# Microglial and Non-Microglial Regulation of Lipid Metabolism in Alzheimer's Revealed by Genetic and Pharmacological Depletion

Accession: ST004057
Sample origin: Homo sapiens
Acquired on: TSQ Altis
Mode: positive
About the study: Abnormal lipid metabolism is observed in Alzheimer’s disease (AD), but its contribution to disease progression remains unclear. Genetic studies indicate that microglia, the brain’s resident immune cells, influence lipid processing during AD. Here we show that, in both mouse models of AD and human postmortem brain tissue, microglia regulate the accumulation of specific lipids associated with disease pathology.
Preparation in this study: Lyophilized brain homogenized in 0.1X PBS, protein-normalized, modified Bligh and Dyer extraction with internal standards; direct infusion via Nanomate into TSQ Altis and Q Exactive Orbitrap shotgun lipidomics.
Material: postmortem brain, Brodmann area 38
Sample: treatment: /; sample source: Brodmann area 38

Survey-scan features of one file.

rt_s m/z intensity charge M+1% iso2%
328 711.4 7.3e5 - - -
328 616.6 7.2e5 - - -
328 855.6 7.1e5 1 79 -
328 659.2 6.0e5 - - -
328 686.2 5.5e5 - - -
328 878.7 4.3e5 - - -
328 828.0 4.2e5 - - -
328 909.4 4.1e5 - - -
329 864.6 7.4e5 - - -
329 777.8 5.9e5 - - -
329 732.8 5.9e5 - - -
329 728.1 5.9e5 - - -
329 603.5 5.4e5 - - -
329 622.8 5.2e5 - - -
329 611.1 5.2e5 - - -
329 613.8 5.1e5 - - -
329 646.5 5.1e5 - - -
329 896.7 4.5e5 - - -
329 868.6 4.2e5 - - -
329 669.8 1.2e6 - - -
329 666.3 9.6e5 - - -
329 671.6 6.1e5 - - -
329 745.3 4.6e5 - - -
329 869.6 4.4e5 - - -
329 903.3 4.3e5 - - -
330 940.4 7.3e5 - - -
330 669.1 7.1e5 - - -
330 618.2 5.5e5 - - -
330 705.0 5.2e5 - - -
330 921.9 4.9e5 - - -
331 693.7 7.9e5 - - -
331 715.2 5.7e5 - - -
331 688.6 5.4e5 - - -
331 632.9 5.2e5 - - -
331 944.5 4.7e5 - - -
332 640.3 7.6e5 - - -
332 724.6 7.4e5 - - -
332 723.3 6.3e5 - - -
332 696.5 6.1e5 - - -
332 915.2 5.7e5 - - -
332 687.5 5.0e5 - - -
332 634.5 4.7e5 - - -
333 706.3 8.6e5 - - -
333 901.7 8.0e5 1 80 -
333 697.8 6.4e5 - - -
333 656.3 6.3e5 - - -
333 635.3 4.9e5 - - -
333 830.4 4.8e5 - - -
333 896.3 4.6e5 - - -
333 615.2 4.5e5 - - -
333 911.7 4.3e5 - - -
333 752.4 1.9e6 - - -
333 708.6 1.2e6 - - -
333 661.7 6.2e5 - - -
333 610.7 5.6e5 - - -
333 927.6 5.5e5 - - -
333 662.6 5.3e5 - - -
333 730.9 5.1e5 - - -
333 726.6 5.1e5 - - -
333 978.5 4.6e5 - - -
333 637.6 4.4e5 - - -
333 604.1 4.2e5 - - -
334 840.9 8.4e5 - - -
334 842.6 7.9e5 - - -
334 645.5 7.9e5 - - -
334 807.2 5.7e5 - - -
334 890.4 4.6e5 - - -
335 913.9 1.5e6 1 65 -
335 676.1 5.4e5 - - -
335 648.0 5.2e5 - - -
336 617.5 6.5e5 - - -
336 704.2 6.1e5 - - -
336 614.2 5.5e5 - - -
336 623.2 4.9e5 - - -
337 711.3 8.2e5 - - -
337 688.9 7.4e5 - - -
337 748.4 6.9e5 - - -
337 702.6 5.6e5 - - -
337 605.0 9.7e5 - - -
337 606.3 9.1e5 - - -
337 601.1 8.0e5 - - -
337 625.9 6.5e5 - - -
337 915.4 5.2e5 - - -
337 824.2 4.7e5 - - -
337 865.8 4.3e5 - - -
338 651.3 1.5e6 - - -
338 651.9 1.2e6 - - -
338 930.2 6.1e5 - - -
338 831.7 4.8e5 - - -
339 653.4 1.2e6 - - -
339 654.5 9.2e5 1 59 -
339 655.0 9.0e5 - - -
339 838.6 6.8e5 - - -
339 629.8 6.5e5 - - -
339 777.5 6.4e5 - - -
339 837.7 6.3e5 - - -
339 736.3 5.8e5 - - -
339 633.5 4.9e5 - - -
340 723.6 1.7e6 - - -
340 715.5 6.2e5 - - -
340 974.0 6.1e5 - - -
340 711.7 4.6e5 - - -
340 640.9 4.2e5 - - -
341 758.6 1.3e6 - - -
341 780.3 7.9e5 - - -
341 645.3 7.7e5 - - -
341 917.6 5.8e5 1 54 -
341 928.8 5.5e5 - - -
341 840.2 4.7e5 - - -
341 619.5 4.5e5 - - -
341 854.6 4.5e5 - - -
341 614.9 4.4e5 - - -
341 605.3 6.9e5 - - -
341 617.0 6.3e5 - - -
341 747.0 6.2e5 - - -
341 720.7 5.0e5 - - -
341 727.6 4.4e5 - - -
341 845.9 4.4e5 - - -
342 725.1 8.0e5 - - -
342 880.9 7.1e5 - - -
342 645.7 5.3e5 - - -
342 639.9 4.3e5 - - -
343 808.6 7.1e5 - - -
343 664.3 5.7e5 - - -
343 777.0 5.4e5 - - -
343 860.9 4.6e5 - - -
343 824.6 4.6e5 - - -
343 994.7 4.5e5 - - -
343 994.2 4.2e5 - - -
344 689.7 5.0e5 - - -
344 939.5 4.6e5 - - -
345 871.9 6.0e5 - - -
345 665.4 5.8e5 - - -
345 727.2 5.3e5 - - -
345 870.1 4.8e5 1 77 -
345 700.3 6.9e5 1 69 -
345 671.1 6.3e5 - - -
345 653.8 5.8e5 - - -
345 691.3 5.3e5 - - -
346 694.5 1.1e6 - - -
346 708.9 8.7e5 - - -
346 632.5 5.5e5 - - -
346 609.8 5.4e5 - - -
346 919.4 5.1e5 - - -
346 666.1 5.0e5 - - -
346 729.8 4.6e5 - - -
347 778.9 6.8e5 - - -
347 748.4 5.9e5 - - -
347 678.6 5.3e5 - - -
347 639.4 4.9e5 - - -
347 698.3 4.5e5 - - -
348 733.1 6.5e5 - - -
348 659.8 6.5e5 - - -
348 957.4 5.5e5 - - -
349 777.6 6.4e5 - - -
349 600.8 5.8e5 - - -
349 722.2 5.1e5 - - -
349 726.6 9.3e5 - - -
349 631.1 7.9e5 - - -
349 635.9 5.9e5 - - -
349 725.9 5.4e5 - - -
349 970.1 5.0e5 - - -
349 826.5 4.5e5 - - -
350 779.9 7.7e5 - - -
350 688.6 6.8e5 - - -
350 622.6 6.4e5 1 61 -
350 691.0 6.3e5 - - -
350 720.2 5.2e5 - - -
350 604.6 4.4e5 - - -
350 685.4 4.2e5 - - -
351 718.1 1.1e6 - - -
351 718.9 1.0e6 1 53 -
351 664.7 8.0e5 - - -
351 750.2 6.0e5 1 75 -
351 627.0 4.9e5 - - -
351 890.7 4.3e5 - - -
351 703.4 4.3e5 - - -
352 806.7 6.2e5 - - -
352 746.2 4.9e5 - - -
352 702.0 4.9e5 - - -
352 773.0 4.7e5 - - -
353 603.6 1.0e6 - - -
353 804.6 8.2e5 1 59 -
353 601.9 6.6e5 - - -
353 636.5 6.5e5 - - -
353 730.2 6.3e5 - - -
353 859.6 4.4e5 - - -
354 840.6 7.5e5 - - -
354 650.4 6.8e5 - - -
354 704.3 5.9e5 - - -
354 719.4 5.9e5 - - -
354 705.8 5.6e5 - - -
354 707.9 4.9e5 - - -
354 745.0 4.8e5 - - -
354 636.1 7.3e5 - - -
354 649.4 5.4e5 - - -
354 644.4 5.4e5 - - -
354 986.3 4.9e5 - - -
354 658.7 4.9e5 - - -
354 856.8 4.4e5 - - -
